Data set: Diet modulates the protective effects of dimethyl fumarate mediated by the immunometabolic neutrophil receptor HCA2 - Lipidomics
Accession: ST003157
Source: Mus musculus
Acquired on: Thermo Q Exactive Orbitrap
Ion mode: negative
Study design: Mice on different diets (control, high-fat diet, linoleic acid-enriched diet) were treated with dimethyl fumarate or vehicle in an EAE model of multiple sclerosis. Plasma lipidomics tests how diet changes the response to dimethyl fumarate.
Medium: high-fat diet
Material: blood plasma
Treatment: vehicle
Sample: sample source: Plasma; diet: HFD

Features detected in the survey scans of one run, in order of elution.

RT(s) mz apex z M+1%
848 802.490 4.6e4 - -
848 735.504 4.1e4 - -
848 1361.552 4.1e4 1 58
850 786.606 7.3e4 1 44
853 812.586 2.5e5 1 57
853 1006.544 2.0e5 1 55
853 829.601 1.7e5 - -
853 914.616 1.3e5 1 51
853 1074.531 1.3e5 1 58
853 1142.518 9.9e4 1 59
853 1210.506 8.2e4 1 53
853 1118.578 6.5e4 1 62
853 880.573 5.7e4 1 52
853 1346.477 4.9e4 1 56
854 870.568 4.0e5 1 56
854 938.556 2.3e5 1 57
854 908.645 1.9e5 1 58
854 1193.796 1.2e5 1 79
854 982.603 9.1e4 1 57
854 1050.591 8.3e4 1 59
854 869.682 7.8e4 1 87
854 1147.788 5.7e4 1 77
854 1278.490 4.9e4 1 68
854 976.634 4.4e4 1 64
856 892.649 4.0e5 1 57
856 906.589 2.9e5 1 46
856 974.577 1.6e5 1 64
856 1042.564 1.2e5 1 48
856 978.647 1.0e5 - -
856 1110.552 9.1e4 1 50
856 960.636 7.3e4 1 55
856 1178.541 6.2e4 1 52
856 1246.527 5.5e4 1 45
856 1114.623 4.9e4 - -
856 1186.567 4.7e4 1 67
856 1096.613 3.9e4 1 47
856 850.638 3.9e4 - -
856 824.472 3.7e4 - -
858 910.659 4.8e5 - -
858 840.661 3.8e5 1 53
858 794.656 1.8e5 1 52
858 875.692 1.1e5 - -
858 734.500 1.0e5 - -
858 1046.635 6.3e4 - -
858 830.634 6.2e4 - -
858 748.534 5.7e4 - -
858 966.701 4.8e4 1 66
858 1028.625 4.7e4 - -
860 872.688 6.0e5 1 53
860 826.682 4.1e5 1 54
860 940.676 1.3e5 1 53
860 1179.817 7.8e4 1 78
860 889.678 7.6e4 1 47
860 854.676 4.4e4 - -
860 1008.665 4.3e4 - -
860 922.656 3.8e4 - -
862 1225.820 1.2e5 1 80
862 864.660 6.3e4 1 50
862 716.527 5.2e4 - -
864 916.571 2.8e5 1 56
864 655.338 2.8e5 - -
864 724.876 2.2e5 1 16
864 734.446 1.8e5 1 42
864 657.335 1.6e5 - -
864 670.904 1.3e5 - -
864 1188.521 1.2e5 1 50
864 792.864 1.2e5 - -
864 720.394 1.1e5 1 44
864 578.871 9.4e4 - -
864 934.621 7.9e4 1 57
864 806.880 7.3e4 - -
864 860.852 7.3e4 - -
864 1392.480 6.3e4 - -
864 841.616 5.9e4 - -
864 774.583 5.3e4 - -
864 582.883 5.3e4 - -
864 807.616 5.2e4 - -
864 782.835 4.8e4 - -
864 616.931 4.4e4 - -
864 928.840 4.1e4 - -
864 537.903 3.9e4 - -
864 497.141 3.8e4 - -
864 698.877 3.8e4 - -
867 675.396 6.3e5 1 45
867 848.583 5.6e5 1 50
867 866.632 5.6e5 1 60
867 588.900 4.7e5 1 10
867 520.912 3.5e5 1 10
867 656.888 2.8e5 1 14
867 984.559 2.6e5 1 61
867 602.916 1.9e5 - -
867 1052.546 1.8e5 1 61
867 452.924 1.8e5 - -
867 702.547 1.7e5 1 39
867 1120.534 1.6e5 1 53
867 534.928 1.2e5 - -
867 689.412 1.2e5 - -
867 738.892 1.1e5 - -
867 742.579 1.1e5 1 40
867 1256.506 1.0e5 1 47
867 646.859 9.7e4 - -
867 316.948 9.5e4 - -
867 311.203 8.9e4 - -
867 378.155 8.7e4 1 32
867 714.847 8.0e4 - -
867 384.936 7.7e4 - -
867 896.639 7.2e4 1 61
867 466.940 5.9e4 - -
867 510.883 5.9e4 - -
867 874.867 5.9e4 - -
867 1325.495 5.8e4 - -
867 394.892 5.5e4 - -
867 315.042 5.0e4 - -
867 942.856 4.8e4 - -
867 598.856 4.3e4 - -
867 828.578 4.2e4 - -
867 592.887 4.1e4 - -
867 850.823 4.1e4 - -
867 668.520 4.1e4 - -
867 564.939 4.0e4 - -
867 666.843 3.8e4 - -
867 650.871 3.8e4 - -
867 429.152 3.7e4 - -
870 814.645 4.4e5 1 54
870 792.616 4.3e5 1 44
870 768.639 2.8e5 1 43
870 1251.587 1.3e5 1 56
870 1319.576 1.0e5 1 58
870 1387.564 8.1e4 1 49
870 680.622 7.0e4 - -
870 755.581 6.6e4 - -
870 732.594 5.4e4 1 65
870 1455.551 4.6e4 1 62
870 860.602 4.4e4 1 58
873 766.543 6.8e5 1 48
873 911.653 6.3e5 1 54
873 984.711 6.1e5 1 72
873 783.641 4.0e5 1 50
873 979.639 3.6e5 1 51
873 836.642 3.1e5 1 50
873 914.659 2.6e5 1 48
873 1047.627 2.5e5 1 53
873 1115.614 2.1e5 1 49
873 1052.698 2.0e5 1 60
873 796.551 1.9e5 1 46
873 1183.602 1.9e5 1 48
873 862.600 1.8e5 1 54
873 864.538 1.0e5 1 48
873 932.527 9.7e4 1 51
873 1188.673 9.5e4 - -
873 1120.686 9.0e4 - -
873 1006.694 6.9e4 1 68
873 1256.658 6.5e4 1 85
873 1000.517 6.5e4 1 39
873 930.589 6.4e4 - -
873 982.647 6.0e4 - -
873 1068.504 5.7e4 - -
873 656.513 4.8e4 - -
873 1136.494 4.8e4 - -
873 1204.479 4.6e4 - -
873 1508.926 4.3e4 1 79
873 753.592 3.9e4 - -
875 882.587 1.1e5 1 42
875 774.418 9.4e4 - -
875 758.610 5.5e4 - -
875 950.525 4.5e4 - -
875 998.529 3.7e4 - -
878 872.582 6.2e5 1 54
878 814.600 4.6e5 1 50
878 940.570 3.3e5 1 58
878 1008.558 2.8e5 1 53
878 1016.730 2.0e5 1 53
878 1076.546 1.8e5 1 59
878 512.801 1.4e5 - -
878 498.786 1.3e5 - -
878 1144.533 1.2e5 1 62
878 1212.521 9.6e4 1 64
878 970.724 8.6e4 1 67
878 1280.505 7.3e4 1 63
878 1084.717 6.0e4 - -
878 1348.491 5.2e4 1 68
878 862.554 4.4e4 - -
878 950.575 4.2e4 1 62
880 894.662 5.6e5 1 61
880 818.630 5.1e5 1 56
880 962.650 9.4e4 1 68
880 682.529 7.5e4 - -
880 886.618 6.3e4 1 61
880 954.606 5.2e4 - -
880 1022.596 4.3e4 - -
880 1158.560 3.8e4 - -
882 982.539 4.2e5 1 66
882 1050.527 3.4e5 - -
885 914.553 6.6e5 1 53
885 1265.599 6.3e5 1 57
885 1333.587 3.5e5 1 65
885 1119.595 2.7e5 - -
885 1401.575 2.2e5 1 78
885 1323.558 1.1e5 - -
885 1537.553 1.0e5 - -
